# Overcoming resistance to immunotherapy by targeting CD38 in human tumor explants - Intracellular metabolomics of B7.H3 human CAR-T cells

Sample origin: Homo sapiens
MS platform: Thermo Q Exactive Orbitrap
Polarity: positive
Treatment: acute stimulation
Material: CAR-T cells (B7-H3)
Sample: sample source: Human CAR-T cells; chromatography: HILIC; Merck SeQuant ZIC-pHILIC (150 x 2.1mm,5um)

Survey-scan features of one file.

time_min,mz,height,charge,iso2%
5.00,251.124,5.1e5,-,-
5.00,203.093,5.0e5,-,-
5.00,241.129,5.0e5,-,-
5.00,237.098,5.0e5,-,-
5.00,173.082,4.9e5,-,-
5.00,258.135,4.8e5,-,-
5.00,273.109,4.8e5,-,-
5.00,201.114,4.8e5,-,-
5.00,154.061,4.7e5,-,-
5.00,237.135,4.7e5,-,-
5.00,248.114,4.6e5,-,-
5.00,186.088,4.6e5,-,-
5.00,239.114,4.5e5,-,-
5.00,257.150,4.5e5,-,-
5.00,198.124,4.5e5,-,-
5.00,325.151,3.4e5,-,-
5.00,176.082,3.2e5,-,-
5.00,243.117,3.0e5,-,-
5.00,246.098,3.0e5,-,-
5.00,285.156,2.9e5,-,-
5.00,269.114,2.7e5,-,-
5.00,278.161,2.7e5,-,-
5.00,135.055,2.4e5,-,-
5.02,127.050,1.3e6,-,-
5.02,160.087,3.3e5,-,-
5.02,178.087,2.6e5,-,-
5.04,287.088,2.1e6,-,-
5.04,291.082,3.9e5,-,-
5.05,189.074,1.2e6,-,-
5.07,230.085,2.5e5,-,-
5.09,113.035,4.9e5,-,-
5.09,193.061,3.9e5,-,-
5.09,188.105,2.9e5,-,-
5.09,422.167,2.7e5,-,-
5.11,186.076,2.3e6,1,-
5.11,276.144,1.4e6,-,-
5.11,244.082,6.8e5,-,-
5.13,85.076,1.6e6,-,-
5.13,121.069,4.6e5,-,-
5.13,257.094,4.5e5,-,-
5.13,231.107,3.8e5,-,-
5.13,226.069,3.4e5,-,-
5.13,148.066,2.5e5,-,-
5.15,158.123,3.1e5,-,-
5.17,123.055,1.3e6,-,-
5.17,335.071,1.0e6,-,-
5.17,259.093,7.2e5,-,-
5.17,287.141,6.3e5,-,-
5.17,158.111,4.1e5,-,-
5.17,138.043,3.3e5,-,-
5.17,148.054,3.3e5,-,-
5.19,148.067,3.4e5,-,-
5.19,312.152,2.9e5,-,-
5.21,144.982,1.6e6,-,-
5.21,123.081,1.5e6,-,-
5.21,331.131,9.7e5,-,-
5.21,210.115,8.6e5,-,-
5.21,138.055,6.0e5,-,-
5.21,202.095,5.5e5,-,-
5.21,415.099,3.6e5,-,-
5.21,175.002,3.5e5,-,-
5.21,413.125,3.4e5,-,-
5.23,314.088,2.2e6,-,-
5.23,252.034,1.7e6,-,-
5.23,248.094,1.1e6,-,-
5.23,313.092,9.2e5,-,-
5.23,184.061,5.1e5,-,-
5.23,193.088,4.9e5,-,-
5.23,172.072,4.4e5,-,-
5.23,251.038,4.4e5,-,-
5.23,414.122,4.4e5,-,-
5.23,240.109,3.9e5,-,-
5.23,309.151,3.9e5,-,-
5.23,190.082,2.7e5,-,-
5.25,127.087,2.3e6,-,-
5.25,102.066,1.8e6,-,-
5.25,145.097,1.7e6,-,-
5.25,144.113,1.6e6,-,-
5.25,85.076,1.6e6,-,-
5.25,115.087,1.5e6,-,-
5.25,157.097,8.8e5,-,-
5.25,180.113,7.8e5,-,-
5.25,195.088,7.5e5,-,-
5.25,302.135,7.3e5,-,-
5.25,243.124,6.6e5,-,-
5.25,310.148,6.1e5,-,-
5.25,224.053,5.0e5,-,-
5.25,243.135,4.9e5,-,-
5.25,166.071,4.6e5,-,-
5.25,205.090,4.0e5,-,-
5.25,282.119,3.6e5,-,-
5.25,244.130,3.4e5,-,-
5.25,169.117,2.6e5,-,-
5.25,334.075,2.4e5,-,-
5.27,142.074,3.0e5,-,-
5.29,272.129,8.0e5,-,-
5.31,102.055,1.8e6,-,-
5.31,176.092,1.3e6,-,-
5.31,233.115,6.5e5,-,-
5.31,124.051,6.0e5,-,-
5.31,229.120,5.0e5,-,-
5.31,245.151,3.5e5,-,-
5.31,176.082,3.2e5,-,-
5.31,238.119,2.7e5,-,-
5.31,153.102,2.5e5,-,-
5.31,204.076,2.5e5,-,-
5.33,110.071,2.4e6,-,-
5.33,207.124,2.2e6,-,-
5.33,136.087,2.1e6,-,-
5.33,193.109,2.0e6,-,-
5.33,179.093,2.0e6,-,-
5.33,123.067,1.9e6,-,-
5.33,163.098,1.8e6,-,-
5.33,170.093,1.8e6,-,-
5.33,152.082,1.7e6,-,-
5.33,181.109,1.7e6,-,-
5.33,155.093,1.6e6,-,-
5.33,149.082,1.5e6,-,-
5.33,217.120,1.4e6,-,-
5.33,169.109,1.4e6,-,-
5.33,220.119,1.4e6,-,-
5.33,206.104,1.4e6,-,-
5.33,167.093,1.4e6,-,-
5.33,126.103,1.3e6,-,-
5.33,194.104,1.3e6,-,-
5.33,144.113,1.3e6,-,-
5.33,202.109,1.2e6,-,-
5.33,145.097,1.2e6,-,-
5.33,165.077,1.2e6,-,-
5.33,156.077,1.2e6,-,-
5.33,117.066,1.2e6,-,-
5.33,139.098,1.1e6,-,-
5.33,141.077,1.1e6,-,-
5.33,178.098,1.1e6,-,-
5.33,164.093,1.1e6,-,-
5.33,178.109,1.1e6,-,-
5.33,95.061,1.1e6,-,-
5.33,115.087,1.1e6,-,-
5.33,191.093,1.1e6,-,-
5.33,150.103,1.0e6,-,-
5.33,232.120,1.0e6,-,-
5.33,89.071,1.0e6,-,-
5.33,209.104,9.9e5,-,-
5.33,111.092,9.6e5,-,-
5.33,131.082,9.5e5,-,-
5.33,188.093,9.4e5,-,-
5.33,138.103,9.3e5,-,-
5.33,197.104,9.2e5,-,-
5.33,177.114,9.0e5,-,-
5.33,128.082,9.0e5,-,-
5.33,234.135,9.0e5,-,-
5.33,142.098,8.7e5,-,-
5.33,148.087,8.6e5,-,-
5.33,99.055,8.4e5,-,-
5.33,161.082,8.2e5,-,-
5.33,189.114,8.2e5,-,-
5.33,223.119,7.9e5,-,-
5.33,168.077,7.6e5,-,-
5.33,187.098,7.6e5,-,-
5.33,211.119,7.2e5,-,-
5.33,218.104,7.0e5,-,-
5.33,259.130,6.9e5,-,-
5.33,216.124,6.9e5,-,-
5.33,219.099,6.8e5,-,-
5.33,192.124,6.7e5,-,-
5.33,232.094,6.6e5,-,-
5.33,172.108,6.5e5,-,-
5.33,222.135,6.4e5,-,-
5.33,189.087,6.3e5,-,-
5.33,262.165,6.2e5,-,-
5.33,142.061,5.8e5,-,-
5.33,219.124,5.6e5,-,-
5.33,260.151,5.4e5,-,-
5.33,183.088,5.2e5,-,-
5.33,249.135,5.1e5,-,-
5.33,153.114,4.8e5,-,-
5.33,114.055,4.7e5,-,-
5.33,192.088,4.5e5,-,-
5.33,87.055,4.5e5,-,-
5.33,235.119,4.1e5,-,-
5.33,207.088,3.6e5,-,-
5.33,225.087,3.4e5,-,-
5.33,247.119,3.1e5,-,-
5.33,228.124,3.1e5,-,-
5.33,200.056,3.1e5,-,-
5.33,108.056,3.0e5,-,-
5.35,247.093,1.4e6,-,-
5.35,109.076,1.2e6,-,-
5.35,183.124,9.4e5,-,-
5.35,224.103,6.5e5,-,-
5.35,208.108,6.1e5,-,-
5.35,225.135,5.7e5,-,-
5.35,230.104,5.2e5,-,-
5.35,131.163,4.3e5,-,-
5.35,192.113,4.1e5,-,-
5.35,201.114,3.9e5,-,-
5.35,126.079,3.9e5,-,-
5.35,209.140,3.9e5,-,-
5.35,258.109,2.5e5,-,-
5.36,174.089,1.7e6,-,-
